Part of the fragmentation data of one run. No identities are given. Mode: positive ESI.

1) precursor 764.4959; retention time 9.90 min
95.082 75
123.112 58
158.956 81
184.066 184
203.173 73
216.914 66
226.944 197
330.270 67
337.259 312
338.260 83
623.482 999
624.486 340
625.393 71
625.484 102

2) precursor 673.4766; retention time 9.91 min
119.081 128
129.984 113
158.954 76
216.913 58
226.944 133
265.953 86
319.214 63
333.194 58
335.206 139
640.932 57
649.089 64
649.410 82
671.465 471
673.480 999

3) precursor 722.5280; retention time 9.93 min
90.974 19
119.081 28
184.066 290
185.072 24
216.916 46
226.944 102
243.935 21
540.466 23
719.445 25
719.493 28
719.967 60
722.530 999

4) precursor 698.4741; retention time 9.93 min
119.082 255
158.959 135
184.068 147
226.942 205
252.258 126
264.259 999
265.265 134
282.272 174
362.915 57
502.483 67
520.495 113
521.495 47
627.408 55
682.538 88

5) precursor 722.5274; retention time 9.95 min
158.960 47
184.067 206
185.073 33
216.914 27
226.944 89
243.930 28
265.952 36
663.764 20
664.448 31
719.463 21
720.473 19
722.529 999

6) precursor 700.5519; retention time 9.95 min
158.959 148
184.066 175
226.943 548
252.260 180
264.259 999
265.263 213
282.267 193
362.912 65
502.482 63
520.491 170
521.491 93
678.437 69
682.534 87
697.443 75

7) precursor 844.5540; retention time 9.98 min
157.116 14
158.958 22
184.066 16
226.943 47
265.946 16
447.284 18
679.445 13
819.515 16
819.851 18
820.192 13
844.558 999

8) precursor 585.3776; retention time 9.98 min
90.973 244
158.958 205
184.884 160
226.942 431
243.929 164
518.309 239
585.372 999

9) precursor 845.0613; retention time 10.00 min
117.087 12
129.982 12
158.957 24
184.065 25
216.916 17
226.945 35
362.914 12
505.317 12
679.431 14
758.449 13
842.558 14
843.512 16
843.559 21
845.058 999

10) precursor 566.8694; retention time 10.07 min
90.974 164
158.958 589
164.915 107
226.943 999
282.264 48
310.298 77
362.914 42

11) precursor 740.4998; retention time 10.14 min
158.960 52
164.002 53
164.913 56
226.943 166
263.227 81
265.952 103
306.267 87
337.260 70
599.399 49
599.484 999
600.486 549
601.486 65
683.451 59
737.479 118

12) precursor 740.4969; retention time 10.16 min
81.068 56
95.081 76
123.112 51
164.001 51
226.943 146
263.226 173
265.953 69
306.268 101
401.921 45
558.472 52
599.483 999
600.488 464
601.484 94
737.471 78

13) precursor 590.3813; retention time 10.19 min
90.973 28
142.935 108
158.959 73
184.886 35
216.914 82
218.910 27
226.941 114
252.870 29
320.861 27
587.485 50
587.528 244
588.404 27
588.535 109
590.383 999

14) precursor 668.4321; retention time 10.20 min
90.973 97
107.966 68
158.957 149
226.943 594
311.280 46
362.913 46
665.457 77
666.466 101
668.431 999

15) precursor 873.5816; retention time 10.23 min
158.959 27
175.130 20
216.914 29
226.943 153
265.949 27
294.930 23
362.915 55
430.903 40
808.459 58
809.460 19
873.577 999

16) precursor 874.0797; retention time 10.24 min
129.984 23
158.957 39
226.945 145
265.950 40
294.926 27
362.916 71
808.462 35
809.456 33
874.080 999

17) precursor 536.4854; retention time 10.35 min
129.982 64
250.244 101
262.244 999
263.247 207
264.256 65
280.254 176
518.474 52

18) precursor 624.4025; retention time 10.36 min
90.973 42
158.956 75
216.913 92
226.943 265
477.969 46
539.986 119
558.468 266
559.464 73
621.395 61
622.007 999
624.405 640

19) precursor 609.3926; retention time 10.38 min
129.981 90
158.960 47
184.065 76
200.944 183
226.942 131
265.954 72
282.272 53
327.324 44
606.434 73
607.436 50
609.394 999

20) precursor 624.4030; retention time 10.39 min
90.974 72
158.957 95
216.914 156
218.912 64
226.944 238
455.966 43
477.982 53
539.992 112
558.001 69
558.461 72
559.476 53
622.009 999
624.406 638

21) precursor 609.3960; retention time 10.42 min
129.981 39
142.931 17
197.967 17
200.946 56
216.913 36
226.945 19
265.955 50
606.440 28
607.446 43
609.395 999

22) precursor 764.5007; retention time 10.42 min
109.097 57
131.082 62
158.957 90
164.001 55
216.912 58
226.945 364
265.956 63
313.266 110
362.903 62
623.486 999
624.411 55
624.490 519
625.399 74
625.494 112

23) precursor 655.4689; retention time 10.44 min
158.958 29
216.917 51
226.944 72
317.198 163
318.203 43
319.219 31
339.279 26
373.221 40
584.491 25
653.383 26
653.422 31
653.460 36
655.472 999

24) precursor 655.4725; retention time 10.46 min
158.961 38
216.917 35
317.200 147
318.198 58
319.217 66
339.279 42
373.224 70
584.481 62
655.473 999

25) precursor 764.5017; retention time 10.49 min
313.271 74
623.485 999
624.489 441
625.489 118

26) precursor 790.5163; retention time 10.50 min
339.277 49
354.266 67
649.502 999
650.429 49
650.506 501
651.507 111

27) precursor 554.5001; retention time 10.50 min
252.260 270
253.264 58
264.260 999
265.263 199
282.272 165
518.482 66

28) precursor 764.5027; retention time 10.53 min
239.232 48
313.262 58
354.271 42
623.484 999
624.488 578
625.494 107

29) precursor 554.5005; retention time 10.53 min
142.932 51
252.263 275
253.260 47
264.261 999
265.263 149
282.271 173

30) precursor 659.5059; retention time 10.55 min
216.918 35
321.231 36
657.491 213
659.508 999

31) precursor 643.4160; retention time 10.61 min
158.959 100
200.948 70
216.915 110
226.942 172
265.954 96
641.390 62
643.419 999

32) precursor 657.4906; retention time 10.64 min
90.972 40
129.982 39
158.959 32
216.916 92
218.913 43
226.945 114
252.867 35
265.951 36
319.218 117
320.213 28
339.276 27
375.240 44
655.456 26
657.488 999

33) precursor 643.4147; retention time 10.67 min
129.982 72
158.960 91
164.915 80
200.945 74
216.915 134
218.914 54
226.943 227
243.933 102
265.954 68
643.419 999

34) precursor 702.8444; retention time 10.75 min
90.975 48
129.985 61
158.959 334
226.944 999
227.950 58
265.953 62
294.932 45
362.916 167
430.905 79
637.467 54
638.471 57
677.445 46
678.109 64

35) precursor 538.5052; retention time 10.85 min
129.983 60
252.260 147
264.261 999
265.264 221
282.271 158

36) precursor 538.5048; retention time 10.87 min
252.262 120
264.261 999
265.264 178
282.271 175

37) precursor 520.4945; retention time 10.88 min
252.264 108
264.261 999
265.265 195
282.271 191
283.277 41

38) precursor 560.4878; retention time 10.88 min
90.973 82
129.983 49
158.959 49
218.911 50
226.945 133
262.244 30
264.262 127
560.488 999

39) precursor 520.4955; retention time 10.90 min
252.262 97
264.262 999
265.266 190
282.272 189
520.493 40

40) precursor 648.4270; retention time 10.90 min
129.984 18
158.961 30
216.916 14
226.942 51
243.934 15
560.482 19
628.732 15
648.426 999

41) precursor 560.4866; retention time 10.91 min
82.942 57
90.973 97
129.983 47
158.960 120
216.916 69
218.912 83
226.946 211
252.261 74
262.244 150
264.262 359
492.300 42
557.431 44
560.488 999

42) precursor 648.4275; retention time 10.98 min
129.986 10
158.960 9
175.947 8
226.944 44
242.915 8
243.935 9
265.955 14
389.242 7
438.285 8
447.280 8
645.661 8
648.428 999

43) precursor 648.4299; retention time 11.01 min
90.974 9
158.960 32
216.914 9
226.944 24
233.170 7
265.954 10
380.241 10
409.256 9
447.275 8
496.824 7
505.319 8
621.416 9
645.452 7
648.428 999

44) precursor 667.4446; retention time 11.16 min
90.974 47
129.986 51
158.960 163
216.916 32
226.946 302
311.285 29
648.432 26
648.767 27
667.442 999

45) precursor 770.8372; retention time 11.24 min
90.975 43
158.959 193
164.004 60
226.946 999
227.951 41
265.956 117
294.934 46
362.919 258
430.907 136
626.499 44
727.456 111
728.457 44

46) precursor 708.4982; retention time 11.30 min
226.948 103
265.957 101
439.198 135
495.257 557
496.259 198
551.319 888
552.324 294
553.326 91
607.380 999
608.382 390
609.391 97
663.440 794
664.444 396
665.449 110

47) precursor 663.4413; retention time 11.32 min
158.961 107
216.915 59
226.946 223
265.955 62
439.194 219
440.199 97
495.259 999
496.261 306
497.257 63
551.317 731
552.321 288
607.379 444
608.385 230
663.442 210

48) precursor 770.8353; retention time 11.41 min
158.962 181
164.004 66
226.947 999
227.951 45
265.956 99
294.932 75
362.920 192
430.906 121
626.511 55
629.478 58
727.451 94
728.462 44

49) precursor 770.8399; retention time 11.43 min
158.960 205
164.004 69
226.947 999
265.956 63
294.933 52
362.918 177
430.904 139
498.884 43
626.520 59
727.454 114

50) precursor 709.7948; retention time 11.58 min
226.948 240
265.955 155
495.263 208
551.324 353
607.384 349
608.387 145
641.500 253
642.502 124
663.446 348
664.451 148
686.793 797
687.129 999
687.468 615
687.798 278

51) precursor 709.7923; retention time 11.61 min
158.963 151
226.949 212
265.954 111
495.258 141
551.323 223
607.384 254
608.384 129
641.503 311
642.515 172
663.451 176
686.795 833
687.131 999
687.462 665
687.802 195

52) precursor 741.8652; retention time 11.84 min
90.976 119
129.984 175
158.961 280
197.971 112
226.948 879
265.959 999
313.275 135
333.948 75
362.923 72
401.932 185
430.908 73
599.495 262
600.504 106
601.515 65

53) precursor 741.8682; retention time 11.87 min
90.975 65
129.986 187
158.962 167
197.973 96
200.949 53
226.948 779
265.959 999
313.268 93
362.922 73
401.938 145
430.904 53
469.926 47
599.497 211
600.500 100

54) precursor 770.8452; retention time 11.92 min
90.976 53
158.962 149
226.949 999
227.954 45
265.962 110
294.936 60
362.924 232
430.907 103
727.457 60

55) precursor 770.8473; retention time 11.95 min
90.977 55
158.962 129
164.008 55
226.949 999
227.955 42
265.959 88
294.936 49
362.924 220
430.910 147
727.468 74

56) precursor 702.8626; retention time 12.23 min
90.977 73
158.964 209
184.072 177
226.950 999
294.937 56
362.923 110

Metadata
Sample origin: Mus musculus
MS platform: impact
Preparation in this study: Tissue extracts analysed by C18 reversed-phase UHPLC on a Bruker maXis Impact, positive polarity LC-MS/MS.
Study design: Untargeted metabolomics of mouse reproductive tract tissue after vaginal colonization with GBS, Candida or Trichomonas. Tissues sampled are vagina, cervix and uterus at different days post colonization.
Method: C18 RP-UHPLC positive maXis Impact
Treatment: Candida colonization
Material: cervix
Keywords: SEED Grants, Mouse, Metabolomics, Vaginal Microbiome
